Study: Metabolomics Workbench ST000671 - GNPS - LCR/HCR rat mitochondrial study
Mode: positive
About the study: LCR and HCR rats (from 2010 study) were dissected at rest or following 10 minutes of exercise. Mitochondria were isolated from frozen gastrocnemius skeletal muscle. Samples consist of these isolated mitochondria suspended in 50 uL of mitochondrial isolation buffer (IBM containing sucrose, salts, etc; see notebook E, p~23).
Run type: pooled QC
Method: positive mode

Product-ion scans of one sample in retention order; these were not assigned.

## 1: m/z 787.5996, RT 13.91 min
| m/z | rel. int. |
|---|---|
| 787.6029 | 100 |
| 184.0735 | 15 |
| 397.2972 | 5 |

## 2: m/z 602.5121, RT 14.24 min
| m/z | rel. int. |
|---|---|
| 88.1121 | 100 |
| 212.1175 | 38 |

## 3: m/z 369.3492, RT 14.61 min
| m/z | rel. int. |
|---|---|
| 369.3524 | 100 |
| 221.0112 | 4 |
| 147.1179 | 3 |

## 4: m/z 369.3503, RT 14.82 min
| m/z | rel. int. |
|---|---|
| 369.3510 | 100 |
| 127.0877 | 4 |
| 88.1134 | 3 |
| 265.0086 | 2 |

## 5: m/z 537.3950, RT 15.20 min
| m/z | rel. int. |
|---|---|
| 537.3939 | 100 |
| 504.1030 | 4 |
| 281.0560 | 3 |
| 282.0496 | 3 |
| 282.0624 | 1 |
| 281.0480 | 1 |

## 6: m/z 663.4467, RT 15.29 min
| m/z | rel. int. |
|---|---|
| 663.4542 | 100 |
| 576.4150 | 22 |
| 562.3987 | 20 |
| 551.3358 | 20 |
| 495.2627 | 17 |
| 607.3923 | 11 |
| 102.1288 | 2 |

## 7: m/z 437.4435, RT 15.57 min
| m/z | rel. int. |
|---|---|
| 437.4453 | 100 |
| 256.9640 | 69 |
| 88.1134 | 58 |
| 377.2051 | 37 |

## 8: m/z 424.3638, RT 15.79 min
| m/z | rel. int. |
|---|---|
| 424.3668 | 100 |
| 407.3405 | 21 |
| 239.1474 | 18 |
| 339.1523 | 13 |
| 366.1061 | 10 |
| 262.9772 | 8 |
| 259.9783 | 3 |

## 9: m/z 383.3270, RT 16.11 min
| m/z | rel. int. |
|---|---|
| 383.3306 | 100 |
| 322.9913 | 18 |
| 339.0082 | 5 |
| 88.1139 | 1 |
| 323.0290 | 1 |

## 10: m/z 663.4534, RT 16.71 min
| m/z | rel. int. |
|---|---|
| 663.4465 | 100 |
| 576.4135 | 35 |
| 495.2669 | 17 |
| 607.3833 | 13 |
| 551.3350 | 11 |
| 562.3988 | 4 |
| 102.1273 | 2 |

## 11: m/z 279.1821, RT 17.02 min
| m/z | rel. int. |
|---|---|
| 159.0322 | 100 |
| 98.9762 | 90 |
| 158.9964 | 75 |
| 219.0529 | 46 |
| 219.0903 | 38 |
| 149.0228 | 24 |
| 201.0455 | 14 |
| 205.0851 | 6 |
| 88.1130 | 4 |
| 219.0175 | 3 |
| 158.0117 | 2 |
| 157.0533 | 2 |
| 54.9906 | 2 |

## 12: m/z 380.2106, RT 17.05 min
| m/z | rel. int. |
|---|---|
| 259.9360 | 100 |
| 301.8787 | 96 |
| 319.8791 | 92 |
| 363.2922 | 72 |
| 102.1286 | 56 |
| 279.0904 | 40 |
| 195.1270 | 24 |
| 232.9694 | 21 |
| 319.9113 | 18 |
| 361.8474 | 13 |
| 319.9277 | 12 |
| 283.8695 | 12 |
| 234.9037 | 11 |
| 198.9925 | 10 |
| 259.9054 | 6 |
| 256.9648 | 6 |
| 179.0408 | 5 |
| 84.0800 | 3 |

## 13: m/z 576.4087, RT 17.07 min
| m/z | rel. int. |
|---|---|
| 576.4012 | 100 |
| 559.3880 | 26 |
| 516.2105 | 14 |
| 277.2313 | 5 |
| 165.0897 | 2 |

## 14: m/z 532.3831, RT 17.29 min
| m/z | rel. int. |
|---|---|
| 515.4138 | 100 |
| 532.3802 | 50 |
| 329.2169 | 24 |
| 143.0192 | 9 |
| 515.3644 | 4 |

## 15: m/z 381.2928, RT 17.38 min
| m/z | rel. int. |
|---|---|
| 381.2981 | 100 |
| 260.9546 | 46 |
| 320.9486 | 37 |
| 280.0952 | 9 |
| 298.9511 | 6 |
| 216.9260 | 5 |

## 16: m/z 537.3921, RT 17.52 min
| m/z | rel. int. |
|---|---|
| 537.3942 | 100 |
| 281.0516 | 4 |
| 282.0506 | 2 |
| 477.2029 | 2 |

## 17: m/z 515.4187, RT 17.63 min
| m/z | rel. int. |
|---|---|
| 515.4174 | 100 |
| 455.2273 | 31 |
| 143.0234 | 15 |
| 329.2170 | 11 |
| 102.1301 | 6 |
| 88.1105 | 4 |

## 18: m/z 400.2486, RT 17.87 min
| m/z | rel. int. |
|---|---|
| 400.2493 | 100 |
| 88.1119 | 60 |
| 278.8619 | 11 |
| 100.1131 | 3 |
| 88.0766 | 3 |

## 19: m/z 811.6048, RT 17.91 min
| m/z | rel. int. |
|---|---|
| 811.5968 | 100 |
| 184.0744 | 17 |
| 185.0662 | 1 |

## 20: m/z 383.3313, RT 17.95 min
| m/z | rel. int. |
|---|---|
| 383.3322 | 100 |
| 322.9896 | 29 |
| 172.9801 | 24 |
| 218.9461 | 19 |
| 130.9334 | 15 |
| 219.0160 | 13 |
| 260.9098 | 13 |
| 218.9129 | 11 |
| 172.9416 | 11 |
| 322.9262 | 9 |
| 262.9004 | 7 |
| 323.0701 | 7 |
| 112.9200 | 7 |
| 234.9791 | 7 |
| 262.9691 | 6 |
| 322.9592 | 6 |
| 323.0139 | 6 |
| 198.9765 | 5 |
| 174.9217 | 5 |
| 338.9983 | 5 |
| 260.9531 | 5 |
| 256.9716 | 5 |
| 218.9588 | 4 |
| 180.9855 | 4 |
| 154.9408 | 4 |
| 278.9636 | 3 |
| 262.9485 | 3 |
| 202.9662 | 3 |
| 112.9311 | 2 |
| 257.0100 | 2 |
| 256.9620 | 2 |
| 216.9873 | 1 |
| 215.0249 | 1 |
| 198.9595 | 1 |
| 158.9617 | 1 |
| 158.9742 | 1 |

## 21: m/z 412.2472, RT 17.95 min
| m/z | rel. int. |
|---|---|
| 412.2433 | 100 |
| 100.1124 | 84 |
| 263.9278 | 5 |

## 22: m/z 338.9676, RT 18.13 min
| m/z | rel. int. |
|---|---|
| 338.9634 | 100 |
| 158.9999 | 37 |
| 256.9656 | 26 |
| 279.0744 | 22 |
| 219.0561 | 18 |
| 159.0338 | 8 |
| 98.9727 | 6 |
| 219.0189 | 6 |
| 216.9416 | 5 |

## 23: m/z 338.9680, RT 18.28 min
| m/z | rel. int. |
|---|---|
| 338.9657 | 100 |
| 219.0604 | 38 |
| 219.0171 | 24 |
| 256.9625 | 21 |
| 180.9801 | 19 |
| 158.9926 | 18 |
| 102.1266 | 2 |

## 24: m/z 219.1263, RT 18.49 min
| m/z | rel. int. |
|---|---|
| 159.0323 | 100 |
| 98.9767 | 96 |
| 158.9953 | 39 |
| 54.9881 | 3 |

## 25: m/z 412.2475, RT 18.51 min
| m/z | rel. int. |
|---|---|
| 412.2449 | 100 |
| 100.1125 | 38 |
| 291.9360 | 12 |
| 289.9823 | 10 |
| 289.8970 | 7 |
| 88.1191 | 5 |
| 325.2891 | 5 |
| 305.9166 | 5 |

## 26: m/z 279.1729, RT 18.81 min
| m/z | rel. int. |
|---|---|
| 159.0324 | 100 |
| 98.9762 | 83 |
| 158.9965 | 68 |
| 219.0899 | 42 |
| 219.0551 | 36 |
| 201.0467 | 9 |
| 149.0235 | 7 |
| 219.0194 | 6 |
| 54.9883 | 2 |
